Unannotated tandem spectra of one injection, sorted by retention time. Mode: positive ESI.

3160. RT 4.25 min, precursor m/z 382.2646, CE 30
peaks:
- [57.0699, 0.009]
- [67.0542, 0.007]
- [81.0697, 0.012]
- [95.0857, 0.010]
- [109.1014, 0.007]
- [121.1012, 0.008]
- [347.2586, 0.008]
- [382.2644, 1.000]

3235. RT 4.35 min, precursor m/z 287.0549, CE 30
peaks:
- [57.0699, 0.007]
- [62.0601, 0.007]
- [81.0699, 0.009]
- [95.0856, 0.006]
- [107.0854, 0.005]
- [109.1012, 0.007]
- [119.0855, 0.008]
- [145.1012, 0.009]
- [147.1165, 0.008]
- [159.1174, 0.009]
- [161.1324, 0.005]
- [173.1323, 0.005]
- [201.1641, 0.015]
- [268.2990, 0.006]
- [269.2263, 0.011]
- [287.0552, 1.000]

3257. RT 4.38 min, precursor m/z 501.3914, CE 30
peaks:
- [347.2587, 0.009]
- [501.3917, 1.000]

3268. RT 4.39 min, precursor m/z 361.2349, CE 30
peaks:
- [95.0856, 0.006]
- [361.2351, 1.000]

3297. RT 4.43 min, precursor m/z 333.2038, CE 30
peaks:
- [81.0698, 0.005]
- [333.2036, 1.000]

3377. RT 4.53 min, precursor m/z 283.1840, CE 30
peaks:
- [57.0699, 0.298]
- [153.0485, 1.000]
- [154.0523, 0.038]
- [171.0593, 0.016]

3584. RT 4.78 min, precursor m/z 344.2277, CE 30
peaks:
- [60.0445, 0.011]
- [81.0700, 0.011]
- [83.0854, 0.007]
- [88.0757, 0.012]
- [95.0857, 0.011]
- [109.1012, 0.008]
- [344.2254, 1.000]

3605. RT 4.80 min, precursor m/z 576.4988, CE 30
peaks:
- [67.0543, 0.230]
- [69.0699, 0.134]
- [71.0855, 0.126]
- [79.0542, 0.099]
- [81.0699, 0.354]
- [83.0855, 0.161]
- [93.0698, 0.139]
- [95.0855, 0.328]
- [97.1011, 0.104]
- [107.0856, 0.095]
- [109.1012, 0.184]
- [121.1012, 0.124]
- [123.1170, 0.089]
- [135.1169, 0.085]
- [262.2533, 0.305]
- [280.2639, 0.316]
- [298.2741, 0.320]
- [316.2849, 0.145]
- [540.4781, 0.153]
- [558.4886, 1.000]
- [559.4920, 0.228]
- [576.5054, 0.892]

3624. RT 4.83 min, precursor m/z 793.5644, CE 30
peaks:
- [792.5572, 0.006]
- [793.1717, 0.006]
- [793.5648, 1.000]
- [793.9479, 0.006]

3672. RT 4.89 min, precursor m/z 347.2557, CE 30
peaks:
- [86.0966, 0.009]
- [95.0856, 0.006]
- [122.0966, 0.011]
- [135.0809, 0.006]
- [177.1271, 0.010]
- [284.2949, 0.011]
- [347.2559, 1.000]

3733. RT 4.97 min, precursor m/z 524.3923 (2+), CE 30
peaks:
- [117.0911, 0.684]
- [119.0858, 0.284]
- [121.1015, 0.432]
- [131.0859, 0.241]
- [133.1013, 0.384]
- [135.1172, 0.334]
- [137.0965, 0.352]
- [145.1017, 0.226]
- [149.1329, 0.308]
- [151.1121, 0.238]
- [173.1330, 0.423]
- [191.1425, 0.711]
- [209.1539, 1.000]
- [227.1284, 0.297]
- [250.1810, 0.320]
- [268.1922, 0.269]
- [270.2068, 0.555]
- [280.2663, 0.349]
- [298.2759, 0.344]
- [316.2849, 0.439]
- [505.4057, 0.613]
- [506.4159, 0.723]

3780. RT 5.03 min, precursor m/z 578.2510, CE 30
peaks:
- [67.0110, 0.661]
- [81.0700, 0.969]
- [83.0854, 1.000]
- [95.0858, 0.893]
- [97.1013, 0.844]

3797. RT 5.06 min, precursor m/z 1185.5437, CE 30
peaks:
- [533.2535, 0.127]
- [534.2570, 0.025]
- [593.2742, 1.000]
- [594.2756, 0.186]

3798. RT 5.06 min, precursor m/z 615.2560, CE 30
peaks:
- [510.2029, 0.038]
- [524.2202, 0.016]
- [539.2419, 1.000]
- [540.2451, 0.207]
- [615.2583, 0.031]

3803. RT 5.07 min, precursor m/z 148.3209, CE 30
peaks:
- [127.4555, 1.000]

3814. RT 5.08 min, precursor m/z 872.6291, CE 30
peaks:
- [93.0700, 0.017]
- [95.0854, 0.037]
- [97.1012, 0.016]
- [105.0699, 0.015]
- [107.0855, 0.015]
- [109.1014, 0.027]
- [119.0855, 0.019]
- [121.1010, 0.022]
- [133.0861, 0.121]
- [177.1115, 0.031]
- [300.1357, 0.042]
- [309.2791, 1.000]
- [310.2827, 0.114]
- [335.2932, 0.018]
- [353.3043, 0.019]
- [533.2544, 0.054]
- [534.2571, 0.027]
- [592.2673, 0.016]
- [593.2767, 0.088]
- [594.2832, 0.036]
- [855.6078, 0.019]
- [856.6121, 0.013]

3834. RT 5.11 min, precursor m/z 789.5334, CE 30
peaks:
- [102.1275, 0.010]
- [184.0736, 0.006]
- [507.2750, 0.008]
- [789.5343, 1.000]

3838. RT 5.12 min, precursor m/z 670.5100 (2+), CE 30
peaks:
- [173.1535, 0.015]
- [177.1116, 0.019]
- [283.2635, 1.000]
- [284.2671, 0.107]
- [573.4858, 0.011]
- [634.5846, 0.018]
- [652.5915, 0.014]
- [653.4845, 0.054]
- [654.4903, 0.016]
- [670.5049, 0.083]

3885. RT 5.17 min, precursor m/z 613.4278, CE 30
peaks:
- [331.1714, 0.006]
- [613.4290, 1.000]

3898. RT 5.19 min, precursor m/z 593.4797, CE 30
peaks:
- [65.9210, 0.196]
- [66.0324, 0.050]
- [309.2792, 0.048]
- [447.2199, 0.029]
- [460.2241, 0.076]
- [461.2336, 0.081]
- [505.2226, 0.059]
- [533.2550, 1.000]
- [534.2585, 0.252]
- [535.2692, 0.039]
- [564.2379, 0.032]
- [565.2863, 0.045]
- [575.2658, 0.023]

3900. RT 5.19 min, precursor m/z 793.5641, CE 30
peaks:
- [792.5973, 0.009]
- [793.1732, 0.007]
- [793.5649, 1.000]
- [793.9481, 0.006]

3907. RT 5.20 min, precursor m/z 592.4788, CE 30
peaks:
- [65.9208, 0.210]
- [309.2796, 0.131]
- [310.2808, 0.033]
- [446.2063, 0.013]
- [447.2202, 0.026]
- [459.2196, 0.026]
- [460.2250, 0.084]
- [461.2333, 0.066]
- [473.2301, 0.019]
- [487.2516, 0.014]
- [492.2513, 0.038]
- [503.2393, 0.015]
- [505.2222, 0.059]
- [533.2549, 1.000]
- [533.3615, 0.023]
- [535.2678, 0.029]
- [561.2531, 0.018]
- [563.2296, 0.013]
- [564.2374, 0.029]
- [565.2864, 0.057]
- [575.2688, 0.021]
- [592.4870, 0.045]

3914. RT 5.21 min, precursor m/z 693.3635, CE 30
peaks:
- [77.0421, 0.045]
- [459.2151, 0.013]
- [460.2257, 0.020]
- [461.2339, 0.028]
- [473.2314, 0.013]
- [487.2489, 0.010]
- [505.2221, 0.009]
- [515.2480, 0.010]
- [533.2551, 0.102]
- [534.2608, 0.028]
- [535.2697, 0.021]
- [547.2686, 0.012]
- [575.2641, 0.020]
- [593.2772, 0.143]
- [594.2770, 0.034]
- [605.3506, 0.012]
- [615.3333, 0.016]
- [633.3433, 0.287]
- [634.3478, 0.070]
- [661.3382, 0.026]
- [662.3428, 0.010]
- [693.3635, 1.000]

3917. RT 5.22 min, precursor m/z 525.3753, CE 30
peaks:
- [57.0697, 0.005]
- [60.0443, 0.011]
- [71.0854, 0.006]
- [89.0594, 0.009]
- [133.0856, 0.006]
- [506.4940, 0.005]
- [525.3758, 1.000]

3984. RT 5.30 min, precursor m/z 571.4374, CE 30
peaks:
- [81.0699, 0.528]
- [89.0596, 0.417]
- [93.0699, 0.451]
- [95.0855, 0.550]
- [105.0699, 0.400]
- [107.0856, 0.473]
- [109.1011, 0.384]
- [119.0856, 0.706]
- [120.0885, 0.363]
- [121.1017, 0.438]
- [133.1011, 0.512]
- [134.1045, 0.300]
- [135.1176, 0.327]
- [145.1015, 0.646]
- [146.1048, 0.476]
- [159.1178, 0.317]
- [339.2628, 0.301]
- [340.2674, 0.324]
- [478.3718, 0.475]
- [552.4994, 0.347]
- [553.5087, 0.358]
- [571.4368, 1.000]

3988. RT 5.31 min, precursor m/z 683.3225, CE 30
peaks:
- [75.9263, 0.046]
- [76.0378, 0.014]
- [311.2950, 0.041]
- [312.2975, 0.026]
- [459.2176, 0.067]
- [460.2214, 0.032]
- [461.2317, 0.020]
- [488.2598, 0.013]
- [492.2532, 0.012]
- [505.2226, 0.011]
- [517.2653, 0.010]
- [519.2418, 0.019]
- [520.2447, 0.009]
- [532.2476, 0.037]
- [533.2544, 0.102]
- [534.2574, 0.017]
- [577.2456, 0.009]
- [592.2682, 0.204]
- [593.2720, 0.051]
- [623.3023, 0.088]
- [624.3055, 0.026]
- [683.3230, 1.000]

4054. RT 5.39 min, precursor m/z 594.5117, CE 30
peaks:
- [66.0281, 0.054]
- [66.0331, 0.190]
- [81.0699, 0.039]
- [95.0855, 0.040]
- [109.1014, 0.029]
- [262.2531, 0.039]
- [284.2954, 0.048]
- [298.2743, 0.031]
- [311.2929, 0.043]
- [448.2216, 0.034]
- [460.2221, 0.044]
- [461.2300, 0.102]
- [462.2343, 0.073]
- [494.1531, 0.202]
- [506.2227, 0.067]
- [533.2549, 0.135]
- [534.2583, 1.000]
- [535.2609, 0.141]
- [558.4893, 0.113]
- [565.2378, 0.031]
- [566.2879, 0.042]
- [576.4958, 0.057]

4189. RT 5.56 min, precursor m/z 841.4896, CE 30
peaks:
- [447.2159, 0.018]
- [460.2249, 0.025]
- [461.2325, 0.029]
- [462.2412, 0.016]
- [473.2340, 0.014]
- [533.2539, 0.041]
- [534.2600, 0.014]
- [535.2701, 0.029]
- [593.2751, 0.053]
- [594.2767, 0.014]
- [735.4634, 0.259]
- [736.4672, 0.081]
- [753.4746, 0.032]
- [763.4583, 0.230]
- [764.4612, 0.092]
- [780.4587, 0.019]
- [781.4645, 0.039]
- [791.4520, 0.052]
- [792.4564, 0.021]
- [823.4796, 1.000]
- [824.4821, 0.356]
- [841.4871, 0.346]

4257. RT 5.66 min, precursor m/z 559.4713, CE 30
peaks:
- [67.0543, 0.474]
- [69.0699, 0.394]
- [81.0699, 0.963]
- [83.0855, 0.375]
- [93.0699, 0.349]
- [95.0855, 1.000]
- [97.1012, 0.257]
- [107.0856, 0.330]
- [109.1012, 0.687]
- [121.1012, 0.489]
- [123.1169, 0.357]
- [133.1014, 0.219]
- [135.1168, 0.522]
- [147.1169, 0.252]
- [149.1325, 0.337]
- [261.2215, 0.533]
- [277.2165, 0.632]
- [302.2479, 0.414]
- [320.2590, 0.209]
- [495.4194, 0.228]
- [513.4308, 0.590]
- [559.4760, 0.713]

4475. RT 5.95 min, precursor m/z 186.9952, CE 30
peaks:
- [104.9923, 1.000]

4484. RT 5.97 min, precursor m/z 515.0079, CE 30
peaks:
- [104.9923, 0.804]
- [186.9953, 1.000]
- [187.9985, 0.021]
- [268.9984, 0.986]
- [270.0018, 0.037]
- [351.0036, 0.020]

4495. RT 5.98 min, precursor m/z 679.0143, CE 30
peaks:
- [104.9923, 0.350]
- [172.9247, 0.010]
- [186.9954, 0.730]
- [187.9994, 0.024]
- [268.9697, 0.022]
- [268.9986, 1.000]
- [270.0015, 0.051]
- [309.2796, 0.011]
- [336.2297, 0.011]
- [351.0033, 0.064]
- [433.0058, 0.195]
- [434.0113, 0.012]
- [515.0071, 0.029]

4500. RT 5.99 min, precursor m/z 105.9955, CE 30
peaks:
- [65.0260, 0.137]
- [65.0386, 0.483]
- [70.0652, 0.217]
- [79.0544, 0.249]
- [87.0634, 0.232]
- [87.9134, 0.124]
- [88.0475, 0.479]
- [88.0758, 0.327]
- [89.0486, 0.130]
- [105.9959, 1.000]

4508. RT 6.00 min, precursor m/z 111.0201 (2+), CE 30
peaks:
- [77.9987, 0.470]
- [78.9989, 0.336]
- [79.4978, 0.527]
- [87.0039, 0.380]
- [88.0041, 1.000]
- [88.5030, 0.560]
- [89.0016, 0.132]
- [89.5066, 0.350]
- [90.5068, 0.496]
- [91.0057, 0.494]
- [91.5044, 0.074]
- [97.0094, 0.106]
- [98.5118, 0.169]
- [99.5121, 0.940]
- [100.0110, 0.363]
- [100.5097, 0.137]
- [111.0201, 0.312]
- [113.9636, 0.170]
- [115.9639, 0.158]
- [116.9618, 0.077]
- [133.9745, 0.105]
- [138.9802, 0.075]

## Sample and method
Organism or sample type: Medicago sativa (alfalfa silage)
MS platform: Thermo Orbitrap Exploris 120
Sample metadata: treatment: Lactiplantibacillus plantarum BX62 inoculation; method: positive mode; material: alfalfa silage; chromatography: Reversed phase; Phenomenex Kinetex HILIC (50 x 2.1 mm, 2.6 μm); sample source: BX62 Silage; factor: BX62 inoculation
Dataset: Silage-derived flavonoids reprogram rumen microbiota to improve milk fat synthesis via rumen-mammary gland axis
